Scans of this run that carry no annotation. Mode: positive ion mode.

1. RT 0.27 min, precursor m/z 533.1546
170.0340 : 3.6
182.0333 : 19.8
191.0383 : 42.5
200.0436 : 23.5
242.0540 : 4.0
251.0588 : 3.4
261.0275 : 10.0
263.0594 : 28.8
272.0650 : 41.6
279.0385 : 10.4
281.0700 : 27.0
321.0486 : 14.3
332.0837 : 3.7
344.0871 : 12.3
353.0910 : 42.2
354.0929 : 3.5
362.0966 : 100.0
363.0598 : 3.3
363.0988 : 7.7
381.0700 : 4.7

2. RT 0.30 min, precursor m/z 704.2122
145.0490 : 4.2
163.0594 : 10.4
325.1130 : 4.1
353.0917 : 4.9
362.0965 : 33.5
363.0990 : 3.3
365.1051 : 100.0
366.1077 : 6.1

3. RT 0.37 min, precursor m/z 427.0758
98.9755 : 7.5
124.9900 : 11.4
128.9842 : 6.2
140.9867 : 6.4
153.0011 : 5.5
158.9966 : 27.4
161.0109 : 10.9
170.9953 : 24.3
182.0048 : 8.9
185.0112 : 12.2
189.0022 : 13.0
190.9580 : 5.6
191.0382 : 14.3
204.0890 : 5.7
207.0179 : 11.5
213.0110 : 6.8
217.9626 : 6.8
219.0172 : 9.7
226.9890 : 7.0
227.9721 : 6.2
237.0256 : 16.7
243.0328 : 8.0
261.0302 : 66.4
265.0695 : 5.5
276.0355 : 5.7
279.0389 : 100.0
279.1247 : 8.3
280.0425 : 21.3
280.8762 : 7.4
321.0593 : 9.0
336.9331 : 8.2
346.9064 : 6.4
359.9985 : 8.3
366.1093 : 6.7
370.9847 : 7.3
373.2184 : 6.2

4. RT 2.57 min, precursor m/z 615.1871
301.0726 : 13.0
337.1035 : 100.0
338.1094 : 17.7

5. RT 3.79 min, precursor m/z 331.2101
105.0335 : 32.8
107.0384 : 5.8
149.0596 : 100.0
150.0652 : 12.0
164.9425 : 7.1
188.9335 : 8.9
208.9199 : 5.7
245.0810 : 6.9
247.0784 : 5.2
248.9193 : 7.3
252.9037 : 7.3
267.1493 : 8.7
268.8756 : 6.0
275.1169 : 5.4
293.1695 : 5.6
295.1922 : 18.1
297.1761 : 5.8
313.2089 : 16.5
329.1958 : 10.0
331.2109 : 27.6

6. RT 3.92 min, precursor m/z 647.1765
141.0225 : 6.7
281.0620 : 6.0
292.9931 : 5.4
311.0790 : 8.5
333.0602 : 100.0
334.0602 : 9.3
335.0659 : 12.7
336.9749 : 5.8
337.0660 : 6.3
337.1037 : 75.4
338.1026 : 15.2
385.0487 : 6.8
392.0362 : 7.3
408.8361 : 8.0
408.9742 : 8.1
416.9814 : 7.0
427.0094 : 6.7
450.0046 : 6.1
485.1882 : 7.1
510.8505 : 6.5
515.0108 : 7.4
526.5833 : 6.3
549.4815 : 6.7
591.8920 : 7.6
595.0007 : 5.6
601.4745 : 8.0
641.8761 : 8.6
644.0130 : 9.3
645.0130 : 5.4

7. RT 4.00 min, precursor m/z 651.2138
177.0475 : 5.9
193.9157 : 6.1
210.9234 : 6.0
281.0248 : 7.3
299.9823 : 6.0
317.1795 : 5.6
337.1039 : 100.0
338.1125 : 5.5
338.9773 : 6.1
342.0988 : 8.3
354.9380 : 6.0
357.9710 : 8.4
385.3438 : 7.2
388.8530 : 6.0
389.8471 : 6.3
398.9582 : 11.0
409.9393 : 7.4
412.8525 : 5.7
417.0178 : 5.8
426.9684 : 7.1
431.5222 : 7.0
494.8540 : 8.0
496.8018 : 7.3
498.8456 : 7.2
499.9152 : 8.3
504.9124 : 8.1
526.0028 : 5.5
533.9687 : 6.8
535.4078 : 7.5
539.8337 : 5.9
541.2926 : 6.4
583.0203 : 6.2
584.0255 : 9.7
622.0270 : 15.8
626.3405 : 6.8

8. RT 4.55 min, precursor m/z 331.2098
105.0341 : 50.3
110.0703 : 7.7
135.1116 : 5.0
149.0592 : 100.0
150.0638 : 5.8
152.9547 : 5.6
165.0482 : 6.9
180.9496 : 6.0
186.8976 : 7.7
205.8963 : 5.8
211.0652 : 5.5
222.9609 : 6.3
225.9336 : 5.9
228.1642 : 5.6
229.0141 : 6.5
229.0766 : 5.0
234.0500 : 7.4
239.9108 : 8.2
241.0343 : 6.2
247.0861 : 11.2
248.9176 : 5.2
256.9001 : 7.5
273.1094 : 8.0
274.8985 : 4.9
292.9865 : 7.2
297.8867 : 5.6
311.1983 : 11.2
328.9297 : 5.8
329.1894 : 6.6
331.2109 : 33.0

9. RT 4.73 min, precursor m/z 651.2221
183.0325 : 5.6
236.9384 : 6.0
247.0931 : 6.7
283.1876 : 6.5
294.0045 : 5.4
337.1054 : 100.0
338.1102 : 18.6
356.1300 : 7.0
376.0730 : 6.0
401.2754 : 6.9
426.9931 : 6.7
430.8261 : 12.2
430.9230 : 7.1
434.8696 : 5.5
448.9065 : 5.5
450.4590 : 5.4
472.7453 : 6.0
481.0458 : 5.8
487.7975 : 6.5
523.9321 : 8.6
524.8669 : 5.8
649.3485 : 5.9

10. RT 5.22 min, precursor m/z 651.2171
212.0167 : 7.2
228.1118 : 5.3
249.0023 : 7.2
255.9112 : 5.9
280.1963 : 5.7
285.0638 : 4.9
288.9582 : 6.5
301.0001 : 5.5
303.9691 : 5.1
306.9168 : 6.1
316.9372 : 6.5
337.1065 : 100.0
337.1555 : 7.2
338.1010 : 18.8
339.1114 : 12.1
347.0186 : 5.0
357.2282 : 4.9
357.3900 : 9.6
391.1128 : 5.3
394.9118 : 4.8
407.9634 : 5.0
413.0699 : 6.2
437.0385 : 6.8
446.7835 : 5.0
454.7024 : 4.8
476.8954 : 7.2
487.5252 : 5.2
491.1966 : 7.4
506.0722 : 6.8
537.0731 : 4.9
542.1415 : 6.7
559.0075 : 6.5
577.4193 : 5.5
587.0215 : 5.5
631.0789 : 5.1

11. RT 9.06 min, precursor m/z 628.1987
109.1048 : 4.5
149.0452 : 4.2
167.0542 : 13.3
168.0614 : 4.1
207.0301 : 5.3
223.0646 : 64.4
224.0674 : 10.7
225.0423 : 40.5
226.0459 : 16.6
228.0430 : 4.4
267.0012 : 10.2
268.0084 : 4.3
268.9813 : 17.5
281.0526 : 23.3
281.1350 : 5.0
285.0098 : 46.9
297.0822 : 5.7
299.0636 : 82.3
300.0648 : 22.9
303.0240 : 18.0
341.0164 : 8.4
355.0697 : 100.0
356.0711 : 31.6
357.0724 : 16.1
359.0283 : 30.8
360.0293 : 15.2
361.0251 : 5.4
363.0239 : 4.1
371.1038 : 17.4
372.1071 : 6.9
373.0870 : 7.4
374.0888 : 5.6
375.0864 : 4.9
429.0882 : 15.2
430.0864 : 7.6
625.0286 : 8.6

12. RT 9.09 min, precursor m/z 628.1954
167.0554 : 10.5
223.0624 : 43.9
224.0654 : 11.2
225.0469 : 24.6
227.0225 : 11.3
265.1435 : 5.0
267.0111 : 7.9
268.9941 : 9.0
272.9915 : 6.0
281.0530 : 16.6
282.0633 : 5.2
283.0302 : 5.1
285.0143 : 33.3
286.0118 : 10.0
287.0086 : 10.7
297.0808 : 6.8
298.0888 : 7.9
299.0636 : 77.5
300.0624 : 8.2
301.0607 : 12.1
303.0179 : 22.9
339.0345 : 5.5
341.0130 : 17.2
355.0722 : 100.0
356.0735 : 33.9
357.0808 : 9.0
359.0330 : 22.9
360.0359 : 8.9
361.0359 : 8.1
371.1071 : 24.7
372.1048 : 13.2
373.0802 : 18.7
403.2963 : 5.0
430.0998 : 5.0
431.0908 : 5.9
625.0453 : 5.3

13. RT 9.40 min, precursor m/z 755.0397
86.0982 : 5.9
115.0792 : 13.7
117.0896 : 8.3
164.0110 : 7.6
184.0742 : 100.0
189.1580 : 5.1
215.1606 : 6.2
291.2206 : 6.6
292.2388 : 8.3
313.1964 : 6.7
329.2119 : 6.0
337.2874 : 6.7
357.1944 : 5.3
365.3199 : 5.0
367.2682 : 9.1
367.3390 : 5.9
389.2477 : 16.2
431.0629 : 6.4
447.2992 : 13.9
498.8039 : 6.7
505.3357 : 15.3
563.3759 : 12.0
564.3845 : 11.2
621.4381 : 5.5
622.4276 : 5.5
662.4468 : 5.4
679.4611 : 7.7
680.4613 : 7.2
737.5027 : 9.9

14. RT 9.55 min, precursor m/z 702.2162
147.0622 : 5.3
149.0468 : 6.3
167.0556 : 10.8
223.0650 : 52.3
224.0623 : 9.0
225.0465 : 32.7
226.0422 : 6.9
227.0338 : 6.5
266.9977 : 8.5
268.9733 : 8.8
281.0519 : 14.4
282.0545 : 6.1
283.0457 : 5.8
285.0141 : 28.7
286.0113 : 5.3
297.0841 : 8.3
299.0628 : 80.0
300.0615 : 30.3
301.0572 : 11.8
303.0187 : 14.9
341.0208 : 12.8
342.0192 : 5.8
355.0711 : 100.0
356.0735 : 27.5
357.0662 : 11.6
358.0734 : 4.6
359.0316 : 37.4
360.0291 : 17.3
361.0264 : 7.6
371.1039 : 19.4
372.1037 : 8.6
373.0825 : 14.3
374.0808 : 4.3
415.0505 : 5.7
429.0905 : 15.6
430.0937 : 6.3

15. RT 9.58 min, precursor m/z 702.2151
167.0539 : 14.5
223.0653 : 63.3
224.0663 : 4.2
225.0485 : 30.5
226.0416 : 6.9
239.0957 : 3.4
266.9975 : 8.5
268.9775 : 7.8
281.0520 : 15.3
282.0555 : 7.8
285.0113 : 25.6
286.0145 : 6.6
297.0840 : 4.1
299.0628 : 64.4
300.0606 : 12.1
301.0595 : 10.0
303.0253 : 10.6
304.0259 : 5.7
341.0169 : 13.5
355.0709 : 100.0
356.0716 : 32.2
357.0719 : 9.9
359.0304 : 43.6
360.0286 : 16.1
361.0300 : 6.1
371.1057 : 13.4
372.0993 : 11.0
373.0888 : 11.7
374.0844 : 5.5
401.3645 : 4.8
429.0879 : 14.9
430.0784 : 5.1
445.1174 : 11.2
446.1174 : 3.8
698.9523 : 8.7
699.4651 : 7.1

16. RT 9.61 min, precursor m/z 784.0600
115.0745 : 3.2
157.1234 : 5.5
184.0729 : 100.0
186.0775 : 4.3
389.2510 : 8.7
390.2538 : 3.3
447.2943 : 3.6
448.2936 : 5.2
503.3298 : 3.4
505.3387 : 4.5
601.5120 : 3.5
621.4297 : 3.5
622.4185 : 3.5
679.4510 : 4.6
680.4620 : 5.7
698.4307 : 3.2

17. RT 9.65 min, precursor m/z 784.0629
104.1062 : 3.1
157.1216 : 4.5
184.0725 : 100.0
185.0770 : 5.4
269.0186 : 3.0
291.2167 : 4.1
308.2910 : 6.7
331.2137 : 3.4
389.2447 : 6.8
445.2773 : 5.4
447.2957 : 5.3
448.3040 : 3.9
503.3137 : 3.2
505.3365 : 5.6
506.3421 : 4.3
563.3812 : 6.4
602.5231 : 5.3
603.5336 : 6.1
679.4583 : 6.3
737.5203 : 3.4

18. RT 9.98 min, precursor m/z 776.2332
149.0437 : 6.1
167.0548 : 14.1
223.0644 : 37.4
225.0440 : 35.3
226.0424 : 4.5
227.0276 : 5.1
268.9812 : 7.4
281.0525 : 13.2
285.0132 : 23.2
297.0843 : 14.6
299.0633 : 75.8
300.0613 : 18.4
301.0617 : 11.8
303.0173 : 7.5
341.0203 : 16.1
342.0164 : 7.0
355.0699 : 100.0
356.0735 : 35.8
357.0666 : 22.3
358.0730 : 7.7
359.0280 : 54.5
360.0306 : 15.2
361.0180 : 10.9
362.0233 : 4.5
371.1022 : 19.1
372.1076 : 10.3
373.0862 : 21.5
374.0843 : 6.4
375.0784 : 5.2
415.0358 : 9.1
416.0357 : 4.4
429.0905 : 25.2
431.0916 : 10.9
445.1272 : 6.2
446.1185 : 5.1
503.1132 : 6.8

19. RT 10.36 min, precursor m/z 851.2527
167.0550 : 13.2
223.0634 : 18.2
224.0637 : 8.0
225.0448 : 12.8
239.0975 : 7.1
266.9948 : 6.9
281.0522 : 10.1
283.0270 : 3.4
285.0108 : 21.0
286.0133 : 3.3
287.0077 : 3.3
297.0857 : 11.9
299.0621 : 31.7
300.0639 : 9.0
303.0198 : 6.0
341.0139 : 12.4
342.0161 : 3.2
355.0703 : 100.0
356.0714 : 36.0
357.0679 : 20.8
358.0721 : 6.3
359.0275 : 33.1
360.0284 : 11.4
361.0262 : 9.7
371.1007 : 38.0
372.1030 : 11.1
373.0892 : 12.0
374.0789 : 5.4
415.0328 : 7.0
429.0864 : 20.5
430.0911 : 15.1
431.0872 : 9.9
432.0827 : 3.5
445.1201 : 8.7
447.1248 : 5.1
503.1099 : 3.4

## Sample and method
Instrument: maXis
Method: positive ESI, C18 RP-UPLC, maXis Impact, methanol blank
Run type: blank
